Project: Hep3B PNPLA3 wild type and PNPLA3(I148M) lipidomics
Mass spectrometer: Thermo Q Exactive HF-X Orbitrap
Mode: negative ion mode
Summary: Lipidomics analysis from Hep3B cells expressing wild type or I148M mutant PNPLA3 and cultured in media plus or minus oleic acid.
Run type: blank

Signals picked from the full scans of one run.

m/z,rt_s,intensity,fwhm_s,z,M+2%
807.7787,1304,3.2e4,6,-,-
791.7858,1304,3.0e4,8,-,-
302.8331,1304,2.9e4,16,-,-
604.8719,1305,4.2e4,92,-,-
651.6299,1305,3.6e4,6,-,-
520.9326,1305,3.4e4,11,-,-
247.8194,1305,3.3e4,21,-,-
1044.8579,1305,3.1e4,6,-,-
740.7232,1306,4.1e4,9,-,-
724.6294,1306,2.0e4,12,-,-
767.7501,1307,6.6e4,78,-,-
297.0592,1307,3.6e4,36,-,-
622.4776,1307,2.5e4,4,-,-
497.4582,1308,3.5e4,29,-,-
598.5492,1308,3.5e4,13,-,-
689.6829,1308,3.4e4,14,-,-
682.6175,1308,3.0e4,4,-,-
825.6319,1308,2.9e4,7,-,-
507.4784,1308,2.8e4,16,-,-
543.4445,1308,2.6e4,8,-,-
297.9249,1309,3.5e4,7,-,-
469.9132,1309,2.9e4,15,-,-
453.9261,1309,2.3e4,11,-,-
410.9515,1309,5.0e4,79,-,-
1097.9704,1309,2.8e4,7,-,-
472.4073,1309,2.8e4,13,-,-
233.9358,1309,2.2e4,8,-,-
763.7539,1310,5.6e4,28,-,-
280.9830,1310,4.9e4,116,-,-
819.8161,1310,3.4e4,5,-,-
549.5254,1310,3.3e4,7,-,-
522.9142,1310,3.0e4,10,-,-
1017.8377,1311,5.1e4,89,-,-
807.7795,1311,3.9e4,11,-,-
333.9381,1311,3.9e4,25,-,-
613.5664,1311,3.2e4,38,-,-
560.4437,1311,2.8e4,12,-,-
599.5080,1312,3.7e4,45,-,-
646.8564,1312,3.5e4,34,-,-
526.4736,1312,3.5e4,8,-,-
